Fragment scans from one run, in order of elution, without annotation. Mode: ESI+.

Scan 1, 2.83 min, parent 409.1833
- [349.184, 304]
- [350.187, 56]
- [407.190, 1000]
- [409.189, 112]

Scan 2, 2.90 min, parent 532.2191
- [143.034, 43]
- [231.066, 44]
- [275.090, 128]
- [293.080, 37]
- [297.114, 63]
- [325.110, 76]
- [342.113, 68]
- [473.145, 1000]
- [474.151, 380]
- [475.151, 88]
- [532.219, 83]

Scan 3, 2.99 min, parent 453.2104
- [393.210, 221]
- [394.213, 34]
- [451.217, 1000]
- [453.216, 86]

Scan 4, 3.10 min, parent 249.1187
- [100.993, 261]
- [113.038, 110]
- [119.003, 333]
- [126.046, 198]
- [139.054, 503]
- [145.019, 617]
- [148.056, 160]
- [161.066, 589]
- [163.030, 823]
- [181.041, 300]
- [183.081, 276]
- [189.045, 549]
- [205.092, 296]
- [207.055, 1000]
- [225.067, 200]
- [227.106, 501]
- [233.072, 571]
- [249.118, 391]

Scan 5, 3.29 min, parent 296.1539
- [100.992, 451]
- [145.019, 509]
- [152.060, 215]
- [161.066, 531]
- [163.029, 745]
- [181.041, 243]
- [189.043, 532]
- [190.049, 285]
- [196.087, 182]
- [207.055, 1000]
- [208.057, 357]
- [233.070, 537]
- [234.075, 357]
- [251.083, 761]
- [252.085, 388]
- [277.096, 531]
- [278.097, 168]
- [294.147, 396]

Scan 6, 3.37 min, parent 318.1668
- [145.018, 251]
- [161.068, 162]
- [163.030, 307]
- [183.080, 130]
- [189.045, 278]
- [190.049, 116]
- [207.057, 495]
- [208.060, 125]
- [233.070, 434]
- [234.075, 192]
- [251.082, 445]
- [252.084, 201]
- [272.133, 100]
- [277.098, 411]
- [278.101, 210]
- [315.159, 121]
- [315.660, 1000]
- [316.160, 276]

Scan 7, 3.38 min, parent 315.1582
- [139.053, 119]
- [145.018, 159]
- [161.067, 173]
- [163.030, 181]
- [174.074, 164]
- [181.038, 103]
- [183.080, 185]
- [189.046, 242]
- [196.088, 173]
- [205.094, 114]
- [207.055, 321]
- [218.100, 155]
- [233.071, 448]
- [251.082, 425]
- [271.131, 175]
- [277.097, 407]
- [293.145, 401]
- [315.157, 1000]

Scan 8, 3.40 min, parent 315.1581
- [145.019, 231]
- [161.068, 465]
- [163.028, 401]
- [181.038, 135]
- [183.082, 165]
- [189.046, 261]
- [196.085, 251]
- [205.090, 151]
- [207.057, 583]
- [218.099, 154]
- [233.070, 522]
- [240.113, 154]
- [249.116, 202]
- [251.083, 537]
- [271.130, 207]
- [277.098, 427]
- [293.146, 296]
- [315.159, 1000]

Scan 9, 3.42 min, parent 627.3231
- [479.989, 37]
- [541.006, 33]
- [542.010, 89]
- [569.312, 65]
- [623.020, 39]
- [624.032, 689]
- [625.034, 98]
- [627.320, 1000]

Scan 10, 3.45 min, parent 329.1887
- [89.062, 1000]
- [131.068, 236]
- [133.088, 806]
- [144.078, 158]
- [177.114, 545]

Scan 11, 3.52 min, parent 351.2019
- [89.062, 1000]
- [133.086, 817]
- [177.114, 475]

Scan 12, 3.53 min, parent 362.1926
- [89.062, 122]
- [120.050, 55]
- [161.066, 56]
- [163.027, 58]
- [174.077, 78]
- [189.046, 151]
- [196.086, 74]
- [207.056, 189]
- [208.061, 45]
- [233.072, 133]
- [251.080, 106]
- [277.098, 158]
- [337.169, 46]
- [337.672, 154]
- [359.187, 179]
- [359.685, 334]
- [360.191, 101]
- [362.193, 1000]

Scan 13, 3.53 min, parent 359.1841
- [139.053, 90]
- [145.017, 133]
- [163.026, 124]
- [183.079, 100]
- [189.045, 150]
- [196.087, 240]
- [207.056, 257]
- [218.100, 196]
- [233.071, 329]
- [240.112, 114]
- [251.081, 264]
- [262.129, 102]
- [277.095, 282]
- [315.161, 86]
- [321.122, 152]
- [337.170, 348]
- [337.668, 88]
- [359.184, 1000]

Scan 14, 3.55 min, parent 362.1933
- [359.681, 204]
- [362.192, 1000]

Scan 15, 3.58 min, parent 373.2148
- [89.062, 1000]
- [133.088, 849]
- [177.114, 273]
- [276.484, 337]
- [288.490, 179]
- [297.487, 301]
- [308.489, 211]

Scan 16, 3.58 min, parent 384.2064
- [89.062, 38]
- [133.068, 31]
- [133.088, 34]
- [144.077, 34]
- [174.072, 28]
- [180.104, 68]
- [196.084, 29]
- [221.138, 28]
- [233.070, 67]
- [251.079, 49]
- [278.102, 33]
- [321.126, 45]
- [359.681, 45]
- [381.196, 52]
- [381.702, 169]
- [382.199, 61]
- [384.206, 1000]

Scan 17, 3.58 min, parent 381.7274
- [89.061, 492]
- [133.089, 584]
- [161.064, 608]
- [163.030, 289]
- [174.073, 459]
- [177.114, 446]
- [189.045, 499]
- [196.088, 396]
- [207.056, 604]
- [218.099, 495]
- [227.104, 409]
- [233.071, 807]
- [240.110, 381]
- [251.082, 985]
- [262.125, 337]
- [277.098, 1000]
- [337.175, 354]
- [359.184, 748]

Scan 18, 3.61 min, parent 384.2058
- [133.067, 111]
- [177.115, 94]
- [180.104, 94]
- [183.150, 115]
- [251.084, 126]
- [277.101, 107]
- [381.695, 135]
- [384.206, 1000]

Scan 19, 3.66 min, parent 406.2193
- [89.063, 87]
- [133.085, 70]
- [180.103, 98]
- [251.081, 61]
- [277.098, 76]
- [403.213, 84]
- [403.715, 242]
- [406.218, 1000]

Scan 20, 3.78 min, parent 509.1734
- [183.071, 179]
- [201.079, 261]
- [210.962, 179]
- [219.091, 447]
- [228.969, 118]
- [273.102, 226]
- [281.073, 195]
- [299.082, 607]
- [301.096, 274]
- [317.090, 209]
- [327.188, 112]
- [337.062, 207]
- [355.074, 376]
- [381.054, 231]
- [383.071, 141]
- [399.064, 105]
- [507.160, 696]
- [509.174, 1000]

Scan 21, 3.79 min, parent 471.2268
- [69.073, 118]
- [109.102, 830]
- [110.105, 86]
- [111.120, 55]
- [127.113, 1000]
- [128.114, 94]
- [180.104, 51]
- [207.093, 41]
- [345.181, 40]
- [347.172, 85]
- [469.250, 103]

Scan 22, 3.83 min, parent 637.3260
- [271.145, 20]
- [343.167, 375]
- [344.174, 1000]
- [345.177, 212]
- [346.182, 28]
- [468.251, 31]
- [469.258, 211]
- [470.263, 69]
- [471.265, 12]
- [510.224, 29]
- [512.240, 143]
- [513.244, 47]
- [633.839, 41]
- [634.339, 17]
- [635.306, 10]
- [637.324, 489]

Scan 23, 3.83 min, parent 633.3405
- [329.152, 24]
- [343.166, 380]
- [344.174, 1000]
- [345.178, 97]
- [396.228, 13]
- [468.245, 23]
- [469.257, 210]
- [470.264, 44]
- [510.226, 51]
- [511.236, 23]
- [512.241, 168]
- [513.238, 18]
- [630.330, 88]
- [630.831, 53]
- [631.331, 23]
- [633.337, 245]

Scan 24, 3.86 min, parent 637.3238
- [133.086, 17]
- [271.151, 14]
- [343.168, 449]
- [344.174, 1000]
- [345.178, 241]
- [346.181, 39]
- [468.251, 26]
- [469.256, 226]
- [470.263, 81]
- [510.224, 68]
- [511.222, 25]
- [512.239, 130]
- [513.240, 43]
- [633.838, 103]
- [634.341, 64]
- [635.309, 32]
- [635.353, 14]
- [637.324, 540]

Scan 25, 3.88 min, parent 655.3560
- [129.052, 34]
- [133.086, 70]
- [166.090, 32]
- [177.115, 33]
- [305.158, 34]
- [481.264, 42]
- [509.173, 40]
- [510.188, 34]
- [652.343, 156]
- [652.846, 142]
- [653.346, 94]
- [653.855, 61]
- [655.351, 1000]

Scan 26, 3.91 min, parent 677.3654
- [133.085, 47]
- [287.148, 32]
- [674.352, 251]
- [674.853, 197]
- [675.350, 106]
- [675.859, 37]
- [677.366, 1000]

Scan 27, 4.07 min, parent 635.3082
- [343.131, 171]
- [344.134, 28]
- [450.200, 21]
- [492.216, 17]
- [510.224, 1000]
- [511.227, 314]
- [512.229, 47]
- [513.234, 12]
- [635.308, 331]

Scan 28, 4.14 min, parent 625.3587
- [289.945, 11]
- [331.954, 17]
- [393.972, 31]
- [413.977, 18]
- [415.973, 19]
- [455.988, 25]
- [468.252, 13]
- [475.993, 29]
- [477.989, 49]
- [540.005, 124]
- [541.007, 23]
- [558.017, 49]
- [593.332, 12]
- [622.029, 1000]
- [623.032, 252]

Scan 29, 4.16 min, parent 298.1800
- [83.088, 192]
- [108.081, 134]
- [124.078, 175]
- [126.093, 446]
- [134.099, 104]
- [152.072, 232]
- [166.087, 597]
- [178.088, 302]
- [180.100, 130]
- [211.123, 176]
- [212.132, 249]
- [213.138, 396]
- [225.140, 318]
- [226.146, 124]
- [271.145, 162]
- [272.153, 309]
- [285.161, 1000]
- [286.163, 220]

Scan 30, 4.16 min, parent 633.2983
- [126.093, 58]
- [343.129, 65]
- [345.184, 104]
- [383.128, 333]
- [384.131, 113]
- [401.141, 765]
- [402.144, 197]
- [470.268, 232]
- [471.272, 51]
- [508.211, 1000]
- [509.215, 320]
- [510.224, 179]
- [526.225, 158]
- [595.348, 251]
- [596.355, 118]
- [597.352, 52]
- [622.029, 52]
- [633.293, 550]

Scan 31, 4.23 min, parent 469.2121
- [69.072, 15]
- [97.102, 55]
- [111.118, 25]
- [125.097, 146]
- [126.097, 15]
- [129.131, 17]
- [138.057, 13]
- [143.109, 108]
- [180.103, 22]
- [305.066, 31]
- [317.151, 21]
- [323.081, 20]
- [327.133, 12]
- [345.145, 1000]
- [346.151, 147]
- [347.148, 19]

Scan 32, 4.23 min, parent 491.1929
- [165.090, 154]
- [166.094, 55]
- [180.098, 56]
- [183.102, 139]
- [202.963, 102]
- [220.975, 139]
- [251.122, 115]
- [265.106, 1000]
- [266.109, 256]
- [345.062, 183]
- [363.071, 57]
- [367.129, 77]
- [393.223, 94]
- [394.231, 81]
- [396.331, 279]
- [397.334, 75]
- [414.338, 464]
- [415.333, 97]

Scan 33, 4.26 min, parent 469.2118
- [69.073, 96]
- [111.117, 42]
- [125.098, 274]
- [143.109, 130]
- [180.105, 47]
- [323.087, 41]
- [345.145, 1000]
- [346.148, 177]

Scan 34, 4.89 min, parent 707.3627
- [290.102, 141]
- [292.117, 52]
- [344.171, 51]
- [417.205, 47]
- [439.186, 107]
- [440.190, 46]
- [457.198, 214]
- [470.264, 208]
- [471.270, 53]
- [522.257, 66]
- [564.270, 143]
- [580.260, 53]
- [581.271, 46]
- [582.280, 390]
- [583.286, 228]
- [595.349, 305]
- [596.355, 119]
- [707.366, 1000]

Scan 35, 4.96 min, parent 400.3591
- [398.343, 247]
- [400.357, 1000]

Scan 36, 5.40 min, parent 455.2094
- [178.080, 95]
- [179.087, 108]
- [180.083, 89]
- [207.093, 1000]
- [208.097, 118]
- [229.076, 55]
- [235.099, 107]
- [271.134, 65]
- [285.138, 110]
- [291.150, 45]
- [300.149, 420]
- [301.151, 51]
- [328.155, 138]
- [349.124, 91]
- [364.134, 70]
- [382.144, 53]
- [392.142, 43]
- [430.211, 74]

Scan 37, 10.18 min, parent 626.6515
- [190.903, 62]
- [331.958, 33]
- [394.973, 40]
- [413.978, 23]
- [415.976, 37]
- [477.000, 58]
- [477.992, 38]
- [478.994, 65]
- [479.998, 25]
- [539.996, 29]
- [541.007, 110]
- [542.009, 52]
- [559.019, 28]
- [560.019, 28]
- [622.033, 30]
- [623.033, 1000]
- [624.035, 599]
- [625.037, 89]

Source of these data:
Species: Homo sapiens
MS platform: impact
Clinical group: ulcerative colitis
Material: feces
Treatment: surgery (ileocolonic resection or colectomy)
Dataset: SEED Grants - IBD Fecal
Repository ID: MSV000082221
